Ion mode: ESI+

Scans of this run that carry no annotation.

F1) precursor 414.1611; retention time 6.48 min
- 120.0679 | 5
- 120.0799 | 5
- 135.0456 | 4
- 136.0611 | 41
- 137.0577 | 6
- 137.0690 | 7
- 162.0412 | 66
- 164.0510 | 4
- 250.0513 | 7
- 251.0566 | 8
- 267.0810 | 22
- 268.0648 | 6
- 268.1056 | 7
- 269.0883 | 5
- 281.0614 | 4
- 281.0989 | 100
- 281.1350 | 4
- 282.1033 | 13
- 283.1030 | 5
- 286.1253 | 4
- 321.0963 | 8
- 396.1327 | 5

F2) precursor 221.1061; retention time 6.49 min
- 89.0362 | 17
- 91.0521 | 18
- 92.0532 | 9
- 93.0680 | 9
- 103.0524 | 17
- 106.0643 | 23
- 115.0509 | 10
- 120.0453 | 19
- 132.0479 | 10
- 134.0599 | 33
- 146.0827 | 9
- 154.9845 | 10
- 161.0715 | 28
- 163.0354 | 17
- 163.0757 | 26
- 175.1057 | 12
- 178.1219 | 15
- 178.9716 | 10
- 187.0728 | 9
- 203.0798 | 100
- 204.0862 | 13
- 206.0792 | 9

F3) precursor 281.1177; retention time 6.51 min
- 84.0801 | 14
- 135.0726 | 13
- 136.9540 | 25
- 147.0947 | 9
- 149.0209 | 69
- 153.9552 | 13
- 154.9597 | 16
- 159.9786 | 12
- 163.0451 | 8
- 173.0513 | 28
- 173.0678 | 13
- 177.0986 | 8
- 179.0025 | 21
- 184.0824 | 9
- 219.0562 | 12
- 220.0838 | 11
- 228.1318 | 10
- 238.0407 | 8
- 263.1431 | 10
- 265.1285 | 9
- 279.0953 | 100
- 279.1143 | 18

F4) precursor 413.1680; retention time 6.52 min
- 120.0631 | 5
- 136.0612 | 66
- 136.0744 | 10
- 162.0413 | 55
- 163.0430 | 6
- 188.1086 | 6
- 190.9622 | 4
- 194.0736 | 5
- 234.1139 | 3
- 267.0273 | 4
- 269.1148 | 3
- 281.0707 | 3
- 281.0977 | 100
- 281.1315 | 5
- 281.1500 | 4
- 282.0989 | 11
- 282.1350 | 3
- 300.6792 | 3
- 329.1427 | 3
- 377.1776 | 6
- 379.7314 | 3
- 413.1731 | 6

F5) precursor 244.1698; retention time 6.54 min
- 83.0457 | 27
- 85.0290 | 100
- 87.0401 | 7
- 98.0446 | 11
- 101.0566 | 7
- 103.0530 | 10
- 129.0726 | 12
- 135.9445 | 10
- 143.0285 | 17
- 144.1005 | 8
- 149.0600 | 8
- 152.0578 | 8
- 155.0721 | 8
- 158.0814 | 8
- 160.9622 | 8
- 161.0807 | 10
- 168.9998 | 7
- 171.0678 | 9
- 178.9901 | 7
- 184.0928 | 8
- 185.0827 | 61
- 207.0560 | 12

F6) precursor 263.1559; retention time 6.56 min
- 90.9477 | 25
- 91.0513 | 21
- 117.0562 | 22
- 132.9589 | 21
- 134.1069 | 23
- 136.9536 | 23
- 159.9684 | 45
- 159.9849 | 19
- 160.9972 | 20
- 172.1007 | 33
- 172.1346 | 21
- 176.9843 | 100
- 178.1105 | 26
- 178.9553 | 24
- 185.0703 | 19
- 187.1859 | 20
- 194.9941 | 21
- 202.0877 | 57
- 216.0644 | 21
- 217.1707 | 23
- 218.1206 | 49
- 218.1396 | 19

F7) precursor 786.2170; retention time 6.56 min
- 136.0628 | 40
- 190.1022 | 4
- 242.0799 | 4
- 250.1061 | 7
- 250.1392 | 4
- 348.0694 | 100
- 349.0691 | 12
- 359.1338 | 11
- 360.1281 | 6
- 361.1861 | 4
- 421.0889 | 5
- 439.0985 | 53
- 440.1052 | 17
- 450.4367 | 4
- 462.2220 | 4
- 480.7289 | 4
- 496.9951 | 4
- 556.6144 | 4
- 566.8494 | 4
- 618.2199 | 4
- 752.1644 | 4
- 776.9261 | 4

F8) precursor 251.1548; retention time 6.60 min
- 79.0536 | 6
- 86.0600 | 8
- 103.0545 | 30
- 103.0702 | 5
- 107.0501 | 8
- 120.0801 | 47
- 128.0479 | 11
- 131.0497 | 7
- 146.0590 | 13
- 149.0615 | 13
- 166.0868 | 15
- 170.0966 | 7
- 186.0562 | 5
- 188.1075 | 97
- 189.1143 | 9
- 193.0844 | 5
- 193.0930 | 4
- 204.0644 | 5
- 234.1126 | 100
- 234.1391 | 4
- 234.1503 | 5
- 235.1153 | 13

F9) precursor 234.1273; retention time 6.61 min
- 92.0488 | 12
- 99.9608 | 11
- 103.0530 | 13
- 113.0547 | 12
- 124.1226 | 10
- 125.0023 | 19
- 131.0488 | 12
- 131.0593 | 10
- 137.0695 | 13
- 142.0643 | 14
- 144.0840 | 13
- 148.0245 | 14
- 155.0035 | 12
- 163.0510 | 14
- 175.0207 | 10
- 175.0754 | 11
- 176.9820 | 17
- 188.1078 | 100
- 189.1030 | 12
- 202.0969 | 12
- 219.0517 | 11
- 234.1268 | 10

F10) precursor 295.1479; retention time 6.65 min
- 84.0444 | 22
- 103.0543 | 15
- 107.0505 | 3
- 120.0804 | 100
- 120.1061 | 5
- 121.0839 | 4
- 130.0484 | 8
- 130.0523 | 9
- 130.0556 | 6
- 149.0589 | 6
- 166.0869 | 46
- 167.0875 | 8
- 186.0899 | 15
- 232.0969 | 10
- 278.1005 | 6

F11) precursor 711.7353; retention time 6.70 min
- 86.0964 | 11
- 129.1015 | 15
- 157.0945 | 17
- 173.1281 | 100
- 174.1456 | 6
- 201.1239 | 36
- 202.1243 | 6
- 226.1214 | 9
- 228.1344 | 21
- 244.1325 | 6
- 262.1052 | 6
- 299.2145 | 6
- 300.1939 | 10
- 329.1775 | 5
- 357.2208 | 6
- 428.2515 | 17
- 469.2079 | 7
- 489.2269 | 6
- 527.3118 | 6
- 644.9789 | 10
- 645.6432 | 6
- 660.3079 | 8

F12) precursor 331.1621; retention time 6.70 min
- 102.0748 | 6
- 103.0592 | 6
- 118.0595 | 9
- 130.0663 | 20
- 147.1170 | 6
- 156.0683 | 10
- 156.0714 | 12
- 157.0754 | 20
- 157.0889 | 10
- 158.0575 | 7
- 158.0909 | 7
- 159.0710 | 7
- 185.0715 | 100
- 186.0729 | 13
- 186.0817 | 19
- 196.1030 | 6
- 199.0800 | 8
- 210.0361 | 6
- 211.1357 | 6
- 237.0262 | 6
- 250.1731 | 6
- 286.6870 | 6

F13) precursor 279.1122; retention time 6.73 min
- 118.0670 | 10
- 121.0288 | 13
- 149.0114 | 14
- 149.0247 | 100
- 153.9564 | 37
- 154.0759 | 19
- 173.0569 | 19
- 176.9864 | 83
- 177.9848 | 20
- 180.9780 | 22
- 183.0360 | 25
- 189.0420 | 12
- 198.0801 | 10
- 201.0504 | 14
- 205.0158 | 14
- 219.0553 | 71
- 219.0702 | 31
- 235.0639 | 11
- 236.0410 | 20
- 238.0538 | 16
- 260.0877 | 11
- 279.1144 | 36

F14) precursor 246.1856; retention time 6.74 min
- 85.0282 | 100
- 86.0305 | 4
- 144.1010 | 5
- 187.0972 | 36
- 188.0974 | 6
- 188.1354 | 3
- 246.1848 | 6

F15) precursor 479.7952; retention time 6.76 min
- 94.0615 | 17
- 173.0899 | 27
- 174.1327 | 20
- 181.0522 | 18
- 201.0928 | 29
- 202.0882 | 31
- 212.0755 | 15
- 222.1073 | 16
- 233.0342 | 16
- 243.0765 | 15
- 255.0929 | 17
- 258.1681 | 15
- 313.1895 | 22
- 314.1693 | 100
- 353.9140 | 17
- 372.1361 | 16
- 376.9028 | 19
- 388.0967 | 15
- 412.0133 | 16
- 414.9799 | 16
- 449.1413 | 15
- 454.1807 | 17

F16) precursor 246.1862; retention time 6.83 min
- 84.0812 | 4
- 85.0286 | 100
- 86.0312 | 6
- 144.1032 | 6
- 187.0970 | 39
- 188.1005 | 4

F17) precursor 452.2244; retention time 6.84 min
- 84.0401 | 46
- 121.0803 | 54
- 129.0969 | 44
- 133.0704 | 46
- 203.0861 | 42
- 205.0893 | 44
- 206.0962 | 88
- 217.0951 | 41
- 218.0943 | 48
- 226.8873 | 35
- 231.0928 | 52
- 232.1005 | 74
- 233.1090 | 100
- 247.1527 | 47
- 250.1124 | 75
- 250.1294 | 42
- 262.1395 | 44
- 350.1141 | 42
- 353.6922 | 41
- 380.1735 | 53
- 395.2922 | 39
- 441.8971 | 38

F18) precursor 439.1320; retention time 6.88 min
- 129.1004 | 52
- 130.0501 | 79
- 161.0885 | 70
- 172.0844 | 100
- 189.1156 | 52
- 198.1027 | 56
- 211.9439 | 54
- 216.0778 | 79
- 217.0722 | 71
- 249.0460 | 63
- 256.0669 | 54
- 261.1138 | 83
- 264.1747 | 56
- 271.1268 | 54
- 280.1335 | 54
- 287.2134 | 56
- 322.2321 | 54
- 341.1310 | 90
- 368.1102 | 54
- 382.8461 | 54
- 408.1105 | 62
- 419.2130 | 62

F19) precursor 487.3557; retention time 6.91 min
- 84.0800 | 100
- 118.0820 | 57
- 118.1119 | 49
- 129.1056 | 45
- 151.0439 | 51
- 185.1182 | 45
- 214.0373 | 45
- 252.0434 | 58
- 284.1061 | 48
- 287.1823 | 48
- 290.9771 | 51
- 315.1379 | 45
- 328.6722 | 60
- 360.0688 | 48
- 378.0955 | 49
- 400.6609 | 52
- 401.0624 | 48
- 403.1590 | 52
- 419.9404 | 46
- 438.5118 | 52
- 475.7975 | 66
- 487.3487 | 88

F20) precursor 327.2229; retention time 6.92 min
- 84.0447 | 92
- 86.0973 | 38
- 120.0430 | 42
- 125.0949 | 40
- 133.0860 | 60
- 147.0446 | 37
- 154.0463 | 45
- 161.0943 | 38
- 173.0355 | 38
- 201.0688 | 73
- 207.1090 | 69
- 215.1181 | 41
- 233.0903 | 37
- 247.1532 | 37
- 248.0059 | 46
- 250.1125 | 62
- 255.0244 | 38
- 267.0888 | 45
- 280.1694 | 95
- 280.1865 | 100
- 287.0500 | 50
- 302.9051 | 46

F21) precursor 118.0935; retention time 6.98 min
- 92.0459 | 66
- 111.0018 | 66
- 111.1132 | 86
- 114.0432 | 100

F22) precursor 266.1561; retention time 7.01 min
- 84.9562 | 4
- 85.0284 | 100
- 92.0496 | 7
- 105.0335 | 16
- 123.0445 | 13
- 130.0658 | 3
- 132.0689 | 3
- 154.9653 | 6
- 161.9815 | 4
- 176.9821 | 5
- 180.0505 | 4
- 185.0620 | 4
- 194.0013 | 4
- 199.1912 | 4
- 207.0407 | 4
- 207.0641 | 41
- 207.0982 | 7
- 208.0694 | 7
- 213.0709 | 3
- 216.0824 | 4
- 225.9819 | 4
- 264.1622 | 4

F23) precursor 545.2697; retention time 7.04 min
- 84.0445 | 11
- 120.0765 | 7
- 121.0752 | 25
- 187.0843 | 16
- 190.0156 | 7
- 199.0641 | 15
- 209.0923 | 10
- 228.9325 | 7
- 232.1062 | 36
- 233.1161 | 13
- 250.1186 | 100
- 251.1348 | 15
- 269.1442 | 7
- 296.1231 | 10
- 348.1148 | 7
- 359.1776 | 9
- 361.1735 | 7
- 366.0424 | 7
- 366.1889 | 8
- 371.0118 | 7
- 377.1465 | 7
- 506.0524 | 8

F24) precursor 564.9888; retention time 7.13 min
- 86.0967 | 42
- 87.0976 | 14
- 110.0706 | 71
- 127.0512 | 28
- 143.1174 | 36
- 145.0622 | 28
- 157.1345 | 21
- 166.0627 | 16
- 171.1108 | 25
- 191.1054 | 15
- 198.0872 | 100
- 207.1243 | 19
- 216.0992 | 66
- 217.0874 | 18
- 217.1010 | 14
- 235.1186 | 65
- 242.1521 | 15
- 301.1882 | 45
- 302.1942 | 14
- 329.1823 | 58
- 386.2012 | 18
- 516.9319 | 24

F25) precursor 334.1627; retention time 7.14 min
- 84.0458 | 6
- 91.0557 | 7
- 118.0647 | 27
- 130.0652 | 5
- 132.0865 | 4
- 143.0806 | 4
- 144.0797 | 9
- 146.0609 | 33
- 146.0827 | 8
- 159.0920 | 19
- 162.0575 | 4
- 182.0939 | 4
- 188.0700 | 100
- 188.0938 | 11
- 189.0757 | 13
- 205.0942 | 16
- 238.0454 | 4
- 243.2078 | 4
- 254.1622 | 5
- 291.9728 | 5
- 310.2087 | 5
- 316.1226 | 7

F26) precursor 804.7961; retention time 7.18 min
- 110.0718 | 29
- 129.1017 | 79
- 183.0764 | 100
- 185.0938 | 20
- 186.0864 | 46
- 201.0910 | 23
- 215.1381 | 29
- 216.1016 | 22
- 255.1116 | 22
- 270.1085 | 23
- 274.1014 | 32
- 297.1205 | 21
- 313.1889 | 96
- 315.1273 | 37
- 362.2009 | 100
- 363.2024 | 25
- 366.1378 | 21
- 429.1787 | 27
- 499.2868 | 20
- 512.2076 | 24
- 530.2150 | 30
- 699.3712 | 22

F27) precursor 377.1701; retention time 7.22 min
- 110.0702 | 6
- 129.1028 | 14
- 145.0759 | 6
- 162.1019 | 6
- 170.0686 | 6
- 172.0869 | 67
- 190.0972 | 6
- 198.0666 | 31
- 200.0816 | 9
- 214.0986 | 6
- 214.1169 | 19
- 216.0781 | 45
- 216.1095 | 6
- 235.1221 | 24
- 243.0889 | 100
- 243.1241 | 7
- 244.0910 | 21
- 257.1062 | 6
- 340.1970 | 11
- 348.2023 | 7
- 359.1328 | 17
- 377.1728 | 36

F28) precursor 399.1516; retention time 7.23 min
- 84.0836 | 73
- 149.0151 | 63
- 154.0886 | 100
- 157.0800 | 98
- 177.1108 | 71
- 190.0557 | 63
- 219.9793 | 65
- 221.0750 | 76
- 233.0459 | 69
- 244.1876 | 69
- 253.1260 | 71
- 256.1182 | 88
- 263.1158 | 63
- 265.0911 | 63
- 288.0935 | 69
- 293.9117 | 63
- 322.8672 | 63
- 354.8736 | 67
- 356.1568 | 88
- 367.2002 | 63
- 374.7778 | 63
- 380.9195 | 63

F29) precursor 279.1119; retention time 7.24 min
- 135.9426 | 13
- 136.9512 | 10
- 138.9872 | 6
- 149.0241 | 100
- 153.0736 | 8
- 153.9548 | 22
- 158.9680 | 6
- 171.0377 | 14
- 173.0496 | 9
- 174.0560 | 9
- 176.1087 | 7
- 176.9835 | 27
- 177.0077 | 8
- 194.9972 | 9
- 195.0368 | 7
- 196.0020 | 10
- 219.0597 | 8
- 220.0302 | 8
- 220.0554 | 9
- 236.0399 | 10
- 249.0943 | 7
- 279.1157 | 18

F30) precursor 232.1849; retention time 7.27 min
- 81.0720 | 5
- 91.0557 | 10
- 105.0703 | 10
- 110.0706 | 8
- 115.0540 | 12
- 116.9651 | 5
- 117.0860 | 6
- 128.0623 | 5
- 129.0899 | 6
- 143.0733 | 10
- 145.0990 | 22
- 145.1167 | 6
- 153.9528 | 8
- 158.0715 | 9
- 158.0799 | 9
- 172.0876 | 10
- 173.0952 | 100
- 173.1222 | 16
- 173.1785 | 6
- 174.0972 | 16
- 195.1352 | 6
- 225.0187 | 6

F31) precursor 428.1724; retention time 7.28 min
- 136.0621 | 21
- 165.0713 | 37
- 166.0791 | 17
- 168.0935 | 17
- 177.1108 | 18
- 181.0580 | 50
- 181.1279 | 21
- 182.0753 | 17
- 193.0853 | 34
- 209.0805 | 68
- 210.0982 | 22
- 225.1026 | 18
- 226.0822 | 30
- 236.0703 | 48
- 237.0723 | 32
- 238.0818 | 100
- 255.1173 | 20
- 282.0772 | 93
- 299.1045 | 22
- 324.0400 | 18
- 348.0703 | 29
- 392.1725 | 17

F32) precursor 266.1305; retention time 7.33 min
- 84.0455 | 73
- 92.0517 | 19
- 108.0692 | 25
- 115.0574 | 11
- 119.0571 | 11
- 120.0427 | 49
- 120.0815 | 12
- 121.0460 | 20
- 121.0494 | 29
- 130.0640 | 19
- 130.0745 | 12
- 137.0697 | 100
- 138.0893 | 11
- 147.0743 | 12
- 149.9891 | 15
- 175.0834 | 25
- 176.0144 | 11
- 184.0767 | 19
- 203.0815 | 34
- 248.1120 | 19
- 249.1161 | 15
- 250.1174 | 12

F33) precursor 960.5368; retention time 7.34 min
- 258.1119 | 33
- 305.0162 | 27
- 331.1279 | 46
- 343.1587 | 100
- 444.1975 | 39
- 444.2170 | 36
- 444.2333 | 30
- 454.2235 | 27
- 501.2248 | 43
- 501.2360 | 41
- 515.2590 | 35
- 533.2427 | 45
- 586.2767 | 30
- 590.2608 | 35
- 613.6797 | 29
- 701.3040 | 41
- 718.2883 | 30
- 786.4062 | 28
- 814.3784 | 44
- 814.4108 | 36
- 832.1227 | 30
- 885.4235 | 28

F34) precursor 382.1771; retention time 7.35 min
- 83.0676 | 17
- 94.0653 | 28
- 109.1020 | 17
- 141.1025 | 17
- 144.0380 | 21
- 153.0653 | 28
- 167.0705 | 38
- 173.0818 | 17
- 178.2208 | 19
- 193.0717 | 26
- 208.0860 | 17
- 225.1060 | 28
- 231.0847 | 17
- 232.0791 | 30
- 238.0963 | 98
- 257.0868 | 100
- 270.0943 | 17
- 339.3423 | 17
- 346.8848 | 19
- 366.1420 | 26
- 366.2020 | 26
- 382.1761 | 22

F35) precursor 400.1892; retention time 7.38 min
- 84.0412 | 30
- 84.0570 | 14
- 130.0495 | 21
- 130.0683 | 19
- 137.0694 | 20
- 149.1179 | 12
- 157.0802 | 12
- 159.0878 | 19
- 163.0470 | 12
- 175.0847 | 16
- 202.0882 | 13
- 210.0139 | 12
- 215.0844 | 12
- 220.8839 | 12
- 223.0757 | 14
- 246.0886 | 24
- 249.0871 | 20
- 264.0965 | 100
- 266.1137 | 62
- 318.1288 | 13
- 355.1562 | 14
- 382.1455 | 13

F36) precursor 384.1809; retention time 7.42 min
- 120.0808 | 12
- 129.0638 | 11
- 130.0473 | 13
- 144.0592 | 16
- 151.1060 | 10
- 155.0879 | 19
- 165.0701 | 86
- 182.0970 | 15
- 192.0828 | 10
- 194.0717 | 15
- 197.0633 | 12
- 197.0782 | 19
- 201.0862 | 14
- 209.0830 | 21
- 210.0913 | 44
- 238.0676 | 13
- 238.0839 | 100
- 239.0896 | 32
- 247.0921 | 11
- 295.0255 | 9
- 338.2349 | 9
- 368.1731 | 9

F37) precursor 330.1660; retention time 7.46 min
- 85.1030 | 15
- 96.0465 | 26
- 106.0646 | 41
- 108.0459 | 35
- 113.0710 | 17
- 122.0641 | 22
- 123.0563 | 23
- 135.0545 | 19
- 136.0808 | 24
- 149.0727 | 100
- 180.0669 | 22
- 204.9432 | 25
- 208.0830 | 32
- 226.0984 | 44
- 227.0996 | 30
- 263.7916 | 16
- 268.8881 | 15
- 278.7082 | 15
- 287.2091 | 21
- 308.8997 | 16
- 311.2029 | 19
- 313.0343 | 34

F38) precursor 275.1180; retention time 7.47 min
- 107.0507 | 14
- 109.0759 | 21
- 128.0641 | 14
- 132.9659 | 15
- 132.9987 | 28
- 148.9871 | 15
- 158.9738 | 14
- 172.1044 | 14
- 176.9835 | 100
- 181.0996 | 15
- 185.0724 | 17
- 186.9660 | 15
- 187.0896 | 14
- 195.0005 | 24
- 196.9356 | 14
- 202.0838 | 17
- 212.9904 | 19
- 221.0113 | 14
- 234.0073 | 16
- 236.0381 | 34
- 236.1973 | 21
- 251.9947 | 14

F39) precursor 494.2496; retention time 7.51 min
- 93.0679 | 26
- 162.0198 | 63
- 169.1251 | 30
- 210.9222 | 26
- 245.1193 | 66
- 254.1158 | 28
- 262.1545 | 39
- 262.1641 | 36
- 298.0940 | 26
- 309.1284 | 31
- 317.0158 | 25
- 317.0457 | 27
- 346.2151 | 26
- 348.1480 | 65
- 358.9406 | 31
- 365.1733 | 100
- 371.8644 | 25
- 415.6536 | 25
- 419.1847 | 35
- 435.5228 | 28
- 449.7610 | 25
- 479.1894 | 27

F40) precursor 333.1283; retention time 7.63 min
- 97.0377 | 10
- 130.0675 | 10
- 137.0945 | 10
- 141.0898 | 11
- 144.0950 | 12
- 152.0710 | 10
- 154.0642 | 24
- 163.9886 | 10
- 167.0765 | 17
- 168.0842 | 44
- 169.0833 | 10
- 170.0914 | 23
- 195.0881 | 13
- 196.0760 | 15
- 199.0832 | 11
- 214.0440 | 10
- 214.0832 | 15
- 216.0981 | 12
- 216.1084 | 11
- 217.1008 | 43
- 229.9551 | 13
- 260.0945 | 100

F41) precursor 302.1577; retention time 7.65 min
- 84.0460 | 76
- 86.0938 | 78
- 104.0516 | 47
- 104.0625 | 42
- 106.0615 | 49
- 121.0739 | 42
- 130.0514 | 69
- 135.9676 | 44
- 158.9699 | 43
- 173.1403 | 43
- 180.0832 | 75
- 184.0616 | 50
- 191.0764 | 43
- 200.0022 | 46
- 204.9972 | 46
- 213.1401 | 67
- 226.1661 | 42
- 238.1753 | 43
- 267.1056 | 72
- 267.1101 | 100
- 268.0904 | 60
- 268.1581 | 44

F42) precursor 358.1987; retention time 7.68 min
- 91.0542 | 61
- 92.0578 | 7
- 121.0747 | 37
- 122.0805 | 7
- 130.0486 | 7
- 167.0732 | 8
- 180.0945 | 9
- 181.0870 | 8
- 182.0954 | 22
- 182.1071 | 12
- 183.1014 | 11
- 196.1153 | 9
- 211.1217 | 24
- 212.1078 | 60
- 212.1319 | 9
- 213.1135 | 17
- 232.1108 | 12
- 265.1323 | 6
- 340.1655 | 100
- 340.2086 | 6
- 341.1678 | 22
- 341.1957 | 6

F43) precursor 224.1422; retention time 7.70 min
- 79.0516 | 11
- 88.9528 | 8
- 91.0534 | 50
- 92.0580 | 18
- 93.0712 | 46
- 94.0686 | 21
- 104.0625 | 8
- 107.0499 | 17
- 119.0521 | 11
- 120.0560 | 14
- 121.0635 | 58
- 121.0753 | 21
- 163.0842 | 8
- 165.0422 | 13
- 165.0538 | 100
- 165.0783 | 20
- 166.0563 | 13
- 166.0890 | 8
- 177.0945 | 9
- 200.0066 | 8
- 201.0645 | 8
- 204.0843 | 9

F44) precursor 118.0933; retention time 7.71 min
- 101.0627 | 31
- 105.0392 | 52
- 105.0471 | 43
- 114.9638 | 40
- 118.0964 | 100

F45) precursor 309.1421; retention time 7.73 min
- 103.0499 | 100
- 104.0483 | 72
- 105.0703 | 91
- 112.8530 | 55
- 117.0661 | 52
- 121.0615 | 52
- 130.0501 | 55
- 130.0675 | 62
- 131.0640 | 53
- 132.0451 | 92
- 160.0746 | 92
- 161.0788 | 58
- 164.0737 | 100
- 172.9489 | 53
- 194.0973 | 52
- 204.0820 | 73
- 217.9090 | 67
- 218.0928 | 83
- 230.1408 | 52
- 263.1167 | 73
- 265.1309 | 53
- 280.1104 | 55

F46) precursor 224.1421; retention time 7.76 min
- 91.0537 | 67
- 92.0567 | 11
- 93.0685 | 46
- 94.0779 | 8
- 103.0570 | 11
- 117.0711 | 8
- 119.0528 | 12
- 121.0671 | 31
- 122.0692 | 7
- 127.0923 | 7
- 135.0428 | 12
- 148.9684 | 6
- 149.0357 | 5
- 155.0874 | 12
- 159.0915 | 5
- 163.0677 | 8
- 165.0194 | 8
- 165.0538 | 100
- 169.0356 | 7
- 186.9326 | 6
- 193.9480 | 8
- 194.0845 | 6

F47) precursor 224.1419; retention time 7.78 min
- 90.0462 | 6
- 91.0563 | 53
- 92.0575 | 11
- 93.0697 | 50
- 93.0827 | 7
- 94.0749 | 8
- 95.0510 | 10
- 103.0545 | 11
- 103.0655 | 6
- 105.0490 | 15
- 106.0725 | 6
- 107.0497 | 9
- 118.0587 | 7
- 121.0637 | 48
- 121.0783 | 18
- 156.9958 | 7
- 163.0412 | 7
- 165.0563 | 100
- 166.0635 | 9
- 167.9447 | 7
- 169.9563 | 6
- 215.1136 | 6

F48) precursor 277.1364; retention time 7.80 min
- 120.0791 | 16
- 121.0357 | 10
- 148.9889 | 13
- 149.0226 | 79
- 154.9595 | 10
- 158.9746 | 16
- 164.9860 | 8
- 172.9771 | 9
- 174.9885 | 10
- 176.9847 | 100
- 178.9778 | 8
- 191.0658 | 8
- 194.9864 | 9
- 194.9973 | 8
- 201.0428 | 9
- 202.9992 | 29
- 204.0035 | 10
- 219.0246 | 10
- 219.0591 | 30
- 219.0788 | 8
- 220.0542 | 11
- 233.1090 | 8

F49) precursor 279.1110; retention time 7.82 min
- 84.0430 | 19
- 118.9425 | 12
- 120.0827 | 56
- 128.0604 | 12
- 129.0708 | 14
- 133.0207 | 10
- 136.9530 | 11
- 148.9887 | 12
- 149.0225 | 100
- 150.0250 | 24
- 159.9777 | 12
- 173.0534 | 12
- 176.9831 | 51
- 178.9977 | 15
- 179.0088 | 11
- 200.0694 | 14
- 201.0504 | 32
- 202.0510 | 12
- 202.9987 | 25
- 209.0809 | 12
- 218.0811 | 35
- 219.0555 | 27

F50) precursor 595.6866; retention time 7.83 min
- 84.0836 | 14
- 120.0791 | 100
- 138.0551 | 14
- 226.1219 | 32
- 257.1188 | 16
- 268.1255 | 15
- 269.1440 | 17
- 294.1453 | 51
- 294.1637 | 14
- 319.6815 | 15
- 344.1560 | 23
- 397.2028 | 15
- 419.1534 | 14
- 429.0997 | 14
- 430.1805 | 15
- 434.1884 | 14
- 454.8072 | 15
- 497.9374 | 15
- 543.2821 | 46
- 547.2914 | 34
- 566.2518 | 19
- 566.2882 | 14

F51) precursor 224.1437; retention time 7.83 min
- 79.0531 | 5
- 82.0827 | 5
- 91.0556 | 57
- 92.0561 | 6
- 93.0694 | 48
- 93.0800 | 11
- 94.0749 | 6
- 102.0458 | 7
- 103.0536 | 11
- 119.0499 | 38
- 121.0627 | 26
- 135.0440 | 14
- 135.1193 | 5
- 148.0506 | 6
- 154.0862 | 5
- 163.0940 | 5
- 165.0556 | 100
- 166.0594 | 16
- 181.1222 | 7
- 199.9958 | 6
- 204.0230 | 7
- 219.9180 | 6

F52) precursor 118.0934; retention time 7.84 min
- 88.0427 | 65
- 93.0842 | 12
- 96.0390 | 77
- 102.9707 | 12
- 103.0521 | 100
- 103.8799 | 12

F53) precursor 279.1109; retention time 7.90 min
- 121.0336 | 11
- 148.9903 | 13
- 149.0228 | 100
- 150.0270 | 16
- 153.9550 | 18
- 162.9638 | 19
- 171.0329 | 17
- 173.0541 | 11
- 174.1327 | 7
- 176.0733 | 7
- 176.9861 | 54
- 177.0721 | 7
- 179.0015 | 13
- 195.0541 | 8
- 196.0000 | 8
- 196.0114 | 9
- 201.0462 | 9
- 201.0592 | 16
- 203.9942 | 11
- 205.0177 | 11
- 219.0553 | 40
- 235.0060 | 8

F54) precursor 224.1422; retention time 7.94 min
- 77.0394 | 15
- 79.0503 | 14
- 91.0531 | 57
- 93.0697 | 64
- 93.0842 | 15
- 107.0491 | 7
- 115.0508 | 8
- 120.0533 | 12
- 121.0629 | 65
- 121.0733 | 9
- 122.0710 | 23
- 125.0041 | 7
- 135.0481 | 8
- 135.0801 | 8
- 145.0023 | 7
- 145.0632 | 10
- 146.0531 | 7
- 149.0207 | 9
- 165.0410 | 12
- 165.0536 | 100
- 166.0558 | 15
- 167.0393 | 8

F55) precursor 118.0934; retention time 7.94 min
- 91.0630 | 22
- 99.9470 | 27
- 116.0761 | 33
- 118.0926 | 100

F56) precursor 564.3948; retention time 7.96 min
- 110.0723 | 15
- 124.0833 | 12
- 129.1021 | 10
- 133.0819 | 19
- 169.0833 | 9
- 177.1150 | 27
- 201.0037 | 9
- 221.1661 | 10
- 224.1493 | 10
- 250.1162 | 20
- 260.1864 | 10
- 310.7968 | 10
- 314.1902 | 9
- 351.8090 | 14
- 368.9506 | 10
- 459.2878 | 13
- 472.4675 | 10
- 478.0608 | 10
- 491.5021 | 10
- 547.3289 | 100
- 547.3711 | 10
- 548.3374 | 11

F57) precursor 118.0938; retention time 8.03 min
- 71.8351 | 8
- 96.6250 | 16
- 102.0686 | 45
- 104.5198 | 100
- 105.0424 | 46

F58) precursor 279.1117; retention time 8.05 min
- 95.0067 | 14
- 105.0353 | 18
- 118.9435 | 15
- 133.0203 | 12
- 144.0325 | 11
- 148.9871 | 15
- 149.0238 | 100
- 153.9573 | 44
- 154.9654 | 11
- 158.9750 | 11
- 167.0381 | 23
- 173.0517 | 25
- 176.9825 | 29
- 176.9947 | 14
- 178.9982 | 17
- 194.9941 | 14
- 195.9808 | 12
- 201.0512 | 21
- 202.0500 | 16
- 203.0103 | 17
- 215.1024 | 12
- 219.0553 | 32

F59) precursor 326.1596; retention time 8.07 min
- 87.0452 | 16
- 119.0721 | 10
- 127.0837 | 9
- 134.1051 | 10
- 156.0822 | 14
- 160.0739 | 9
- 164.0984 | 9
- 171.1478 | 9
- 178.0800 | 17
- 184.0770 | 31
- 193.0898 | 17
- 200.0694 | 14
- 204.0733 | 10
- 211.9751 | 9
- 220.1133 | 9
- 230.0854 | 23
- 231.0862 | 13
- 233.1277 | 9
- 236.0844 | 13
- 248.0933 | 100
- 273.0079 | 9
- 326.1550 | 11

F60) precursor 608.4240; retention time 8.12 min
- 86.0944 | 59
- 110.0716 | 60
- 120.0681 | 60
- 177.1162 | 88
- 197.1225 | 57
- 237.1134 | 57
- 250.1440 | 64
- 299.1919 | 79
- 302.0026 | 59
- 326.1847 | 100
- 336.7192 | 60
- 343.8096 | 60
- 380.0536 | 55
- 451.8705 | 64
- 456.8925 | 60
- 457.1248 | 57
- 461.9126 | 59
- 470.4832 | 59
- 496.2343 | 57
- 524.8367 | 57
- 566.1498 | 57
- 591.3601 | 97

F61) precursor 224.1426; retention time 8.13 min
- 77.0408 | 7
- 79.0509 | 13
- 79.0564 | 11
- 81.0348 | 10
- 89.0381 | 8
- 89.0467 | 7
- 91.0382 | 10
- 91.0539 | 81
- 93.0698 | 70
- 119.0387 | 6
- 119.0504 | 6
- 121.0671 | 47
- 129.0708 | 7
- 132.9571 | 8
- 146.0679 | 7
- 149.0226 | 7
- 155.0607 | 6
- 163.0236 | 8
- 165.0552 | 100
- 165.0804 | 6
- 171.0157 | 7
- 188.1296 | 9

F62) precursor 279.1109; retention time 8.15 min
- 83.0858 | 8
- 95.0067 | 9
- 121.0306 | 18
- 130.0466 | 9
- 132.9956 | 9
- 141.0712 | 14
- 149.0237 | 100
- 149.0371 | 17
- 153.9564 | 26
- 167.0571 | 9
- 173.0506 | 16
- 174.0560 | 11
- 176.9682 | 9
- 176.9853 | 55
- 177.9835 | 17
- 178.9827 | 15
- 179.0100 | 14
- 194.0333 | 9
- 197.0110 | 12
- 202.9979 | 21
- 219.0545 | 53
- 238.0527 | 18

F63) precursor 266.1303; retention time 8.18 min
- 84.0443 | 100
- 92.0459 | 48
- 93.0561 | 39
- 102.0583 | 56
- 120.0427 | 36
- 121.0506 | 34
- 131.0471 | 25
- 132.0707 | 24
- 135.0498 | 29
- 136.0639 | 46
- 137.0690 | 30
- 137.0753 | 31
- 138.0774 | 45
- 141.0480 | 24
- 144.0031 | 23
- 175.0891 | 38
- 182.9936 | 27
- 203.0861 | 34
- 246.0858 | 23
- 249.8778 | 22
- 252.1014 | 35
- 256.0879 | 50
